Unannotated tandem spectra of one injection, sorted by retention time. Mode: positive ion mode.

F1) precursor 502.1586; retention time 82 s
{"Mz": [81.024, 120.074, 121.077, 127.042, 129.094, 149.055, 166.081, 167.084, 207.071, 225.086], "relInt": [100, 100, 12, 7, 6, 6, 73, 11, 7, 8]}

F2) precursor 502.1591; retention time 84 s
{"Mz": [81.024, 120.074, 121.077, 127.043, 136.070, 166.081, 167.086, 193.023], "relInt": [100, 100, 19, 8, 4, 60, 5, 4]}

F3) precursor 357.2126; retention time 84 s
{"Mz": [81.024, 84.071, 116.063, 120.074, 129.096, 166.083, 187.106, 244.164], "relInt": [4, 27, 7, 13, 100, 4, 6, 5]}

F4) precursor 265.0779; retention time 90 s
{"Mz": [100.068, 103.045, 120.074, 121.077, 149.055, 166.082], "relInt": [12, 6, 100, 7, 4, 21]}

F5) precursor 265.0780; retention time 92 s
{"Mz": [91.045, 100.067, 103.046, 110.065, 120.037, 120.074, 121.077, 149.026, 166.080, 175.115], "relInt": [4, 14, 6, 5, 5, 100, 8, 6, 11, 4]}

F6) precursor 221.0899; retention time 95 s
{"Mz": [110.062, 120.073, 130.059, 131.063, 132.038, 133.041, 157.071, 158.055, 159.057, 175.083], "relInt": [5, 9, 58, 7, 80, 9, 32, 100, 8, 25]}

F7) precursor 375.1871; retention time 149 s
{"Mz": [84.035, 102.047, 132.095, 136.033, 157.056, 181.058, 197.126, 199.069, 209.053, 216.095], "relInt": [56, 92, 59, 51, 98, 76, 55, 57, 52, 100]}

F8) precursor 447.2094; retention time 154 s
{"Mz": [86.087, 102.048, 181.057, 197.125, 199.067, 203.138, 217.080, 217.114, 245.075, 246.079], "relInt": [37, 8, 21, 9, 18, 18, 100, 12, 67, 13]}

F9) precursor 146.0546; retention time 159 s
{"Mz": [89.030, 91.045, 92.048, 115.047, 116.052, 117.050, 118.058, 142.060, 143.067, 144.075], "relInt": [8, 100, 13, 33, 15, 94, 82, 8, 46, 46]}

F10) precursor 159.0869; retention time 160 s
{"Mz": [115.047, 116.043, 117.050, 130.058, 131.063, 132.075, 140.043, 142.059, 143.066, 159.086], "relInt": [67, 16, 100, 100, 24, 76, 13, 36, 16, 17]}

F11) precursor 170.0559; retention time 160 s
{"Mz": [115.047, 116.047, 142.060, 170.055], "relInt": [100, 12, 24, 34]}

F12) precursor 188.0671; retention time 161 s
{"Mz": [91.045, 115.047, 116.053, 117.051, 118.058, 142.059, 143.067, 144.074, 146.055, 170.056], "relInt": [22, 42, 8, 18, 100, 25, 76, 26, 27, 10]}

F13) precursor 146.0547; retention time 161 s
{"Mz": [89.030, 90.036, 91.046, 115.047, 116.051, 117.050, 118.058, 119.061, 143.067, 144.075], "relInt": [8, 10, 100, 26, 9, 86, 69, 7, 35, 39]}

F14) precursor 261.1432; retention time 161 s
{"Mz": [84.035, 85.038, 86.087, 102.047, 130.044, 131.047, 132.095, 170.115, 198.110, 244.117], "relInt": [96, 7, 100, 6, 39, 7, 30, 19, 39, 15]}

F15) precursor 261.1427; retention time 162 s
{"Mz": [84.035, 86.087, 102.048, 120.075, 130.043, 132.095, 152.101, 170.113, 198.109, 199.111], "relInt": [100, 70, 8, 5, 45, 18, 6, 14, 38, 6]}

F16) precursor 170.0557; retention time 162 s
{"Mz": [115.047, 116.046, 140.044, 142.059, 170.055], "relInt": [100, 7, 4, 22, 33]}

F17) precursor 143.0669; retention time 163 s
{"Mz": [89.029, 91.046, 103.046, 115.047, 116.053, 117.051, 118.058, 127.047, 141.052, 143.067], "relInt": [11, 42, 8, 100, 16, 64, 15, 12, 12, 85]}

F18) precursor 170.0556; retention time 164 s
{"Mz": [115.047, 116.050, 141.052, 142.060, 170.056], "relInt": [100, 9, 6, 17, 30]}

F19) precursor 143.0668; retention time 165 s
{"Mz": [89.030, 91.046, 115.047, 116.052, 117.051, 118.058, 127.049, 128.044, 140.045, 143.067], "relInt": [8, 39, 100, 14, 47, 14, 6, 8, 6, 80]}

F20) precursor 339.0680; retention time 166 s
{"Mz": [88.013, 110.066, 120.076, 129.095, 134.021, 136.017, 146.054, 173.125, 188.067], "relInt": [29, 4, 4, 6, 100, 4, 7, 4, 11]}

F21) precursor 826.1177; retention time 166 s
{"Mz": [188.067, 205.093, 622.029, 623.032], "relInt": [32, 15, 100, 14]}

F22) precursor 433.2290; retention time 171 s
{"Mz": [86.087, 102.045, 129.059, 159.071, 173.087, 187.104, 188.067, 191.101, 197.126, 215.136], "relInt": [26, 19, 21, 13, 23, 11, 24, 30, 34, 100]}

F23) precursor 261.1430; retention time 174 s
{"Mz": [84.035, 86.087, 114.048, 130.044, 132.095, 142.044, 152.102, 169.081, 198.109, 244.114], "relInt": [100, 70, 9, 23, 17, 29, 9, 11, 24, 9]}

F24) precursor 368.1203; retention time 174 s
{"Mz": [129.097, 136.055, 159.088, 162.073, 188.053, 192.048, 206.062, 234.059, 252.070, 253.072], "relInt": [9, 13, 7, 35, 37, 22, 12, 21, 100, 7]}

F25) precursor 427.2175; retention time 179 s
{"Mz": [110.064, 120.074, 136.070, 155.112, 185.088, 203.099, 213.083, 215.136, 216.139, 330.163], "relInt": [6, 10, 15, 7, 29, 13, 16, 100, 14, 6]}

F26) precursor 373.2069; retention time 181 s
{"Mz": [84.035, 86.087, 110.063, 120.073, 129.096, 143.112, 203.099, 204.104, 227.082, 310.158], "relInt": [5, 15, 6, 5, 14, 31, 100, 7, 7, 9]}

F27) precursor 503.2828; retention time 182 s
{"Mz": [86.088, 133.054, 143.113, 171.108, 173.124, 201.120, 217.079, 234.106, 270.183, 318.165], "relInt": [20, 61, 100, 86, 31, 68, 40, 85, 22, 19]}

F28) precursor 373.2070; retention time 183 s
{"Mz": [84.071, 86.087, 120.075, 129.097, 136.070, 143.113, 173.087, 173.125, 203.099, 227.081], "relInt": [8, 24, 8, 31, 8, 38, 24, 13, 100, 10]}

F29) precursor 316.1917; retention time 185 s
{"Mz": [86.087, 110.064, 116.064, 140.066, 158.088, 175.115, 203.099, 227.099, 269.124, 287.133], "relInt": [100, 19, 32, 17, 26, 71, 30, 17, 17, 16]}

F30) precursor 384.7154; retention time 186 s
{"Mz": [129.096, 136.070, 147.107, 155.077, 173.088, 183.145, 211.139, 226.154, 244.163, 325.188], "relInt": [31, 24, 39, 42, 41, 62, 25, 20, 100, 21]}

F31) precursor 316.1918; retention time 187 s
{"Mz": [86.087, 116.064, 140.065, 154.056, 158.087, 175.115, 203.100, 227.102, 231.094, 269.122], "relInt": [100, 33, 19, 14, 33, 76, 37, 14, 15, 20]}

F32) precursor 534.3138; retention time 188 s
{"Mz": [141.097, 169.093, 175.104, 185.088, 185.161, 201.084, 203.099, 213.157, 286.140, 318.147], "relInt": [55, 100, 40, 42, 76, 36, 55, 61, 45, 96]}

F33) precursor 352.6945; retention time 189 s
{"Mz": [84.072, 86.087, 120.074, 129.096, 130.080, 147.107, 157.056, 201.120, 215.136, 258.144], "relInt": [48, 100, 58, 76, 55, 57, 85, 97, 36, 79]}

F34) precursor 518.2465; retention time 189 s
{"Mz": [86.088, 161.087, 173.124, 181.057, 183.109, 186.084, 201.119, 217.080, 245.075, 340.150], "relInt": [41, 18, 23, 20, 33, 59, 32, 63, 100, 19]}

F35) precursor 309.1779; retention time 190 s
{"Mz": [84.071, 86.087, 110.064, 129.096, 130.080, 141.096, 147.108, 156.097, 201.120, 258.143], "relInt": [59, 100, 29, 85, 57, 37, 44, 81, 92, 46]}

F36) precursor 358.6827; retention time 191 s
{"Mz": [84.035, 86.087, 110.063, 129.059, 129.096, 136.069, 171.072, 175.114, 183.146, 189.082], "relInt": [26, 100, 31, 38, 26, 18, 31, 71, 40, 18]}

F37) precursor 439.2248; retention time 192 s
{"Mz": [110.064, 143.112, 199.104, 203.100, 215.136, 221.101, 227.101, 267.107, 354.170, 356.145], "relInt": [100, 42, 38, 28, 77, 30, 38, 25, 23, 32]}

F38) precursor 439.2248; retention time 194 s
{"Mz": [86.088, 110.064, 136.071, 203.099, 215.137, 221.101, 227.101, 231.095, 354.171, 356.146], "relInt": [39, 100, 32, 32, 83, 44, 44, 76, 35, 37]}

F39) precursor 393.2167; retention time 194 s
{"Mz": [86.087, 110.064, 120.074, 136.069, 175.116, 187.104, 201.120, 255.144, 271.183, 272.171], "relInt": [50, 26, 100, 60, 67, 28, 23, 32, 25, 38]}

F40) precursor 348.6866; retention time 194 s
{"Mz": [84.072, 86.088, 110.063, 114.085, 129.097, 156.072, 173.125, 185.090, 199.174, 255.143], "relInt": [19, 90, 72, 23, 28, 100, 23, 19, 18, 20]}

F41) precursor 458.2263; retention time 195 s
{"Mz": [84.072, 86.087, 129.095, 130.081, 173.088, 185.161, 199.178, 213.157, 225.085, 242.111], "relInt": [35, 71, 48, 43, 100, 54, 40, 36, 45, 86]}

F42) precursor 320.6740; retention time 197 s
{"Mz": [86.087, 110.064, 120.074, 129.096, 155.113, 156.072, 167.088, 173.124, 195.082, 213.095], "relInt": [50, 100, 26, 17, 13, 70, 22, 54, 16, 32]}

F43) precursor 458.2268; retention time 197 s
{"Mz": [86.087, 141.097, 169.093, 183.109, 185.161, 186.119, 187.104, 229.115, 229.152, 244.127], "relInt": [33, 50, 53, 18, 22, 25, 21, 24, 24, 100]}

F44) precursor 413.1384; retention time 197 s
{"Mz": [86.087, 120.074, 129.096, 136.056, 156.072, 162.036, 184.107, 281.097, 292.116, 293.120], "relInt": [10, 8, 11, 91, 6, 67, 7, 28, 100, 21]}

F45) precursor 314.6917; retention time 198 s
{"Mz": [86.088, 110.064, 112.079, 115.080, 116.064, 128.100, 172.104, 173.124, 197.100, 255.145], "relInt": [100, 22, 26, 26, 50, 34, 24, 93, 45, 16]}

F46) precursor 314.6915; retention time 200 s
{"Mz": [86.088, 110.064, 115.078, 116.064, 128.099, 129.097, 136.071, 159.086, 173.124, 197.099], "relInt": [100, 29, 26, 45, 31, 38, 17, 15, 99, 30]}

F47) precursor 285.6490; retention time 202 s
{"Mz": [84.071, 86.086, 103.047, 110.064, 120.074, 129.096, 130.080, 143.113, 147.107, 258.142], "relInt": [17, 6, 22, 10, 100, 18, 6, 6, 7, 8]}

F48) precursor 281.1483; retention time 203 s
{"Mz": [84.035, 84.072, 86.087, 102.046, 103.045, 110.064, 120.074, 129.095, 187.067, 197.161], "relInt": [20, 32, 10, 7, 9, 10, 100, 36, 10, 9]}

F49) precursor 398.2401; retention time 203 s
{"Mz": [86.087, 141.097, 169.092, 175.115, 199.105, 199.177, 227.101, 227.172, 341.181, 384.187], "relInt": [100, 24, 18, 61, 16, 55, 22, 13, 14, 34]}

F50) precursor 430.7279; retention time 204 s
{"Mz": [86.088, 110.064, 129.095, 171.145, 185.161, 187.104, 201.120, 203.100, 215.136, 288.200], "relInt": [69, 25, 26, 33, 27, 23, 19, 35, 100, 24]}

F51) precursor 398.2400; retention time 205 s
{"Mz": [86.087, 141.096, 158.089, 169.093, 173.088, 175.115, 199.104, 199.176, 227.101, 384.187], "relInt": [100, 25, 13, 15, 16, 61, 24, 67, 25, 35]}

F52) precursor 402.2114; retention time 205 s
{"Mz": [84.071, 86.087, 87.090, 110.063, 129.096, 136.070, 173.087, 201.120, 226.115, 244.126], "relInt": [37, 88, 23, 31, 100, 26, 30, 51, 24, 30]}

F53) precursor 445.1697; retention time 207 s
{"Mz": [86.087, 185.162, 199.177, 201.084, 217.116, 285.121, 331.126, 356.158, 428.143, 445.169], "relInt": [61, 30, 36, 29, 100, 19, 23, 51, 35, 29]}

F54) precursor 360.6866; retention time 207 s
{"Mz": [84.035, 86.087, 110.064, 129.098, 167.078, 169.127, 188.068, 212.100, 235.116, 269.159], "relInt": [25, 41, 100, 25, 21, 19, 19, 19, 26, 35]}

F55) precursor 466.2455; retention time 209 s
{"Mz": [86.087, 110.064, 120.074, 129.095, 173.125, 187.104, 201.119, 217.079, 217.116, 221.124], "relInt": [41, 19, 52, 25, 44, 27, 19, 17, 100, 40]}

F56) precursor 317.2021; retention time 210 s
{"Mz": [84.071, 86.088, 102.083, 123.110, 129.096, 130.080, 136.070, 147.107, 171.095, 244.164], "relInt": [28, 100, 41, 22, 38, 45, 100, 56, 39, 68]}

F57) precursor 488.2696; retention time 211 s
{"Mz": [86.088, 143.112, 171.109, 173.124, 197.125, 201.121, 215.137, 229.114, 242.111, 260.123], "relInt": [100, 59, 41, 89, 34, 99, 45, 41, 45, 34]}

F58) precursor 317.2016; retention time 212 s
{"Mz": [84.071, 86.088, 110.064, 120.075, 129.097, 130.080, 136.069, 147.107, 195.084, 244.164], "relInt": [32, 89, 49, 42, 33, 28, 100, 51, 23, 50]}

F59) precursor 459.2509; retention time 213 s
{"Mz": [86.088, 133.055, 147.071, 173.124, 199.178, 201.120, 203.100, 215.136, 227.172, 231.095], "relInt": [100, 52, 39, 51, 100, 60, 67, 41, 44, 89]}

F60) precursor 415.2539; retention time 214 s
{"Mz": [86.087, 110.064, 120.074, 129.097, 136.070, 143.112, 185.090, 187.105, 201.118, 229.153], "relInt": [51, 11, 11, 25, 14, 13, 15, 28, 16, 100]}

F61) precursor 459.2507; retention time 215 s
{"Mz": [86.087, 129.096, 130.044, 147.071, 173.124, 187.104, 199.177, 201.120, 203.101, 229.117], "relInt": [63, 22, 39, 67, 100, 36, 23, 95, 23, 23]}

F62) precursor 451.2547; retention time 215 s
{"Mz": [86.087, 110.064, 120.074, 136.070, 137.073, 143.112, 156.072, 235.143, 249.157, 263.136], "relInt": [18, 8, 26, 100, 12, 8, 10, 32, 11, 10]}

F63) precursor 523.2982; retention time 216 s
{"Mz": [84.072, 86.087, 129.096, 133.054, 136.070, 187.104, 197.125, 201.119, 227.065, 231.096], "relInt": [46, 54, 83, 87, 79, 100, 39, 59, 65, 53]}

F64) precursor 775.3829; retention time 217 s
{"Mz": [217.080, 231.095, 246.143, 314.170, 330.165, 401.203, 512.235, 530.245, 643.329, 775.384], "relInt": [70, 65, 34, 46, 60, 54, 41, 100, 61, 53]}

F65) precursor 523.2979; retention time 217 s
{"Mz": [84.071, 86.088, 120.074, 129.096, 133.055, 136.071, 187.105, 201.122, 215.136, 279.132], "relInt": [29, 39, 38, 34, 24, 100, 86, 32, 24, 23]}

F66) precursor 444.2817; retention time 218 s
{"Mz": [86.088, 129.096, 131.111, 169.129, 186.119, 197.125, 215.136, 229.152, 242.147, 243.133], "relInt": [74, 22, 20, 19, 19, 35, 44, 100, 21, 23]}

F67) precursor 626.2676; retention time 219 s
{"Mz": [136.069, 147.072, 185.124, 197.126, 201.120, 217.079, 229.116, 541.008, 623.032, 624.033], "relInt": [11, 13, 12, 11, 67, 20, 28, 12, 100, 30]}

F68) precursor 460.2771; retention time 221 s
{"Mz": [86.087, 120.074, 136.069, 173.124, 183.110, 185.161, 201.120, 215.136, 229.115, 243.133], "relInt": [100, 48, 33, 68, 39, 70, 47, 28, 69, 28]}

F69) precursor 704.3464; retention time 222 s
{"Mz": [86.087, 203.100, 228.132, 230.075, 231.095, 343.161, 344.179, 361.172, 573.252, 704.346], "relInt": [18, 40, 22, 30, 100, 26, 20, 23, 15, 15]}

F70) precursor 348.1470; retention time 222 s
{"Mz": [86.088, 120.075, 132.005, 146.023, 153.032, 158.023, 187.141, 240.103, 286.109, 287.112], "relInt": [18, 16, 84, 9, 28, 29, 33, 11, 100, 10]}

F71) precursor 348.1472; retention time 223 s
{"Mz": [86.087, 120.074, 132.005, 153.032, 158.022, 182.113, 187.140, 240.103, 286.109, 287.113], "relInt": [21, 16, 89, 24, 32, 13, 38, 15, 100, 16]}

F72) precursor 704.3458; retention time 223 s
{"Mz": [86.087, 203.100, 228.132, 229.117, 230.075, 231.095, 343.162, 344.181, 361.173, 704.346], "relInt": [21, 44, 23, 18, 32, 100, 25, 19, 26, 20]}

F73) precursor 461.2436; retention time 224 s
{"Mz": [86.087, 116.064, 136.070, 183.109, 185.161, 187.140, 201.120, 215.137, 229.117, 247.110], "relInt": [39, 21, 18, 25, 32, 100, 19, 41, 24, 16]}

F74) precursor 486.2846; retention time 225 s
{"Mz": [86.087, 143.113, 171.109, 183.146, 201.120, 203.099, 204.102, 211.141, 286.175, 300.118], "relInt": [53, 39, 14, 21, 15, 100, 13, 15, 13, 29]}

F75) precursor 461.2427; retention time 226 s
{"Mz": [86.087, 120.073, 183.110, 185.161, 187.141, 201.119, 213.156, 215.136, 229.115, 243.132], "relInt": [88, 34, 33, 55, 100, 30, 32, 31, 55, 32]}

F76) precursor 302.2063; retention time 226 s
{"Mz": [86.088, 87.092, 110.065, 120.075, 129.097, 132.095, 141.097, 143.112, 156.072, 178.131], "relInt": [79, 6, 19, 8, 7, 14, 6, 100, 8, 6]}

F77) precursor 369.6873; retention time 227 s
{"Mz": [84.071, 86.087, 110.063, 120.074, 129.096, 130.080, 136.070, 166.081, 188.066, 345.176], "relInt": [34, 42, 24, 100, 63, 15, 49, 15, 25, 15]}

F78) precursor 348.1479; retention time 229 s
{"Mz": [86.087, 120.074, 129.096, 132.005, 136.070, 142.115, 158.020, 187.140, 286.109, 288.124], "relInt": [44, 30, 21, 88, 23, 25, 22, 75, 100, 17]}

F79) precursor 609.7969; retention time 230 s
{"Mz": [86.088, 102.047, 120.074, 201.084, 201.120, 203.100, 213.084, 217.079, 231.094, 244.090], "relInt": [62, 40, 61, 100, 64, 35, 32, 58, 42, 38]}

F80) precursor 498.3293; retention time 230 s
{"Mz": [86.087, 120.074, 136.070, 169.129, 183.145, 197.125, 201.119, 211.141, 272.159, 286.174], "relInt": [46, 27, 20, 65, 100, 41, 22, 38, 52, 68]}

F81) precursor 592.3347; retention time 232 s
{"Mz": [86.088, 173.124, 183.145, 184.148, 201.120, 211.141, 212.145, 295.164, 392.217, 393.220], "relInt": [8, 25, 100, 13, 14, 58, 6, 15, 50, 10]}

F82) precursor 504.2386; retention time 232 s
{"Mz": [86.087, 120.074, 136.070, 188.067, 197.125, 201.121, 213.084, 223.105, 229.116, 251.101], "relInt": [55, 53, 48, 38, 62, 53, 37, 100, 42, 35]}

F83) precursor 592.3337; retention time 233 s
{"Mz": [86.088, 173.124, 183.145, 184.149, 201.119, 211.142, 288.136, 295.164, 392.216, 393.222], "relInt": [17, 23, 100, 14, 17, 50, 14, 17, 41, 13]}

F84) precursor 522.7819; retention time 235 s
{"Mz": [86.087, 120.074, 129.096, 130.044, 136.070, 147.071, 201.120, 229.117, 229.152, 326.206], "relInt": [65, 36, 47, 100, 22, 87, 37, 19, 16, 17]}

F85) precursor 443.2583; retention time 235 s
{"Mz": [86.087, 120.074, 130.044, 157.129, 187.140, 199.177, 215.136, 229.152, 230.154, 320.147], "relInt": [31, 22, 20, 20, 70, 16, 16, 100, 17, 15]}

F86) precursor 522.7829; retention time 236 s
{"Mz": [86.087, 120.074, 129.096, 130.043, 136.070, 147.071, 166.082, 197.124, 201.120, 215.135], "relInt": [85, 46, 56, 100, 35, 94, 25, 28, 44, 31]}

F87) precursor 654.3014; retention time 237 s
{"Mz": [86.088, 143.113, 157.129, 171.108, 185.125, 201.120, 243.132, 244.091, 343.159, 474.254], "relInt": [35, 100, 51, 82, 69, 32, 35, 45, 26, 29]}

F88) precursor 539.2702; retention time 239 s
{"Mz": [86.088, 120.074, 156.072, 159.087, 184.070, 187.083, 201.120, 212.100, 290.131, 530.234], "relInt": [87, 77, 100, 56, 77, 54, 64, 56, 92, 54]}

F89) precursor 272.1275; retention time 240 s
{"Mz": [85.019, 86.087, 98.976, 104.099, 124.994, 155.004, 182.151, 184.069, 213.110, 240.137], "relInt": [69, 16, 17, 51, 40, 9, 26, 100, 12, 13]}

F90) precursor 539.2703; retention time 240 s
{"Mz": [86.088, 120.074, 156.072, 159.087, 184.070, 187.082, 258.121, 290.131, 300.119, 318.125], "relInt": [60, 100, 34, 39, 39, 59, 35, 58, 34, 41]}

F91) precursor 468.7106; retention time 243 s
{"Mz": [86.087, 120.074, 129.096, 136.070, 146.054, 159.086, 185.052, 188.066, 229.151, 240.132], "relInt": [40, 25, 94, 82, 24, 29, 41, 100, 31, 33]}

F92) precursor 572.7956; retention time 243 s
{"Mz": [86.087, 129.096, 184.068, 202.079, 215.137, 226.117, 230.075, 243.140, 330.163, 359.120], "relInt": [95, 96, 52, 72, 77, 100, 93, 85, 56, 52]}

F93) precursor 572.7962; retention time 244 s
{"Mz": [86.087, 129.096, 136.070, 202.079, 215.137, 226.117, 229.152, 230.075, 243.143, 330.165], "relInt": [100, 63, 29, 45, 47, 40, 32, 61, 45, 31]}

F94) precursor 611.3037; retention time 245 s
{"Mz": [86.087, 120.074, 215.137, 223.106, 243.130, 251.101, 287.133, 380.148, 398.168, 497.236], "relInt": [31, 25, 27, 100, 23, 46, 30, 48, 52, 22]}

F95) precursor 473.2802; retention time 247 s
{"Mz": [86.087, 120.074, 169.128, 185.161, 199.178, 200.136, 217.133, 219.147, 229.152, 230.156], "relInt": [32, 36, 14, 13, 22, 14, 8, 8, 100, 11]}

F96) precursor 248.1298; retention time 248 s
{"Mz": [76.012, 88.997, 97.093, 109.094, 127.105, 159.079, 160.082, 161.075], "relInt": [5, 15, 4, 15, 8, 100, 8, 4]}

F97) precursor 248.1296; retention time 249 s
{"Mz": [76.011, 88.996, 109.094, 122.020, 127.105, 159.079, 160.082], "relInt": [4, 13, 14, 4, 8, 100, 7]}

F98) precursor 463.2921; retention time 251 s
{"Mz": [86.087, 104.098, 120.074, 159.087, 184.069, 199.177, 200.181, 227.173, 233.159, 237.122], "relInt": [42, 8, 100, 7, 63, 55, 8, 10, 7, 29]}

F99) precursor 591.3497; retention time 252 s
{"Mz": [86.087, 120.073, 171.145, 189.120, 199.141, 201.121, 215.136, 256.163, 263.136, 375.236], "relInt": [60, 100, 80, 36, 66, 34, 31, 66, 76, 41]}

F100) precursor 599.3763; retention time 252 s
{"Mz": [86.087, 120.074, 143.112, 199.177, 203.099, 227.173, 243.132, 261.088, 284.196, 369.285], "relInt": [47, 27, 21, 46, 100, 49, 26, 19, 96, 33]}

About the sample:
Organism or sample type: Kyphosus vaigiensis
MS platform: maXis
Preparation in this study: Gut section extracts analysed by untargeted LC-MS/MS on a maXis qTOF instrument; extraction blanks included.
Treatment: mixed Sargassum and Gracilaria diet
Material: gut (foregut or midgut)
Setting: farmed
Title: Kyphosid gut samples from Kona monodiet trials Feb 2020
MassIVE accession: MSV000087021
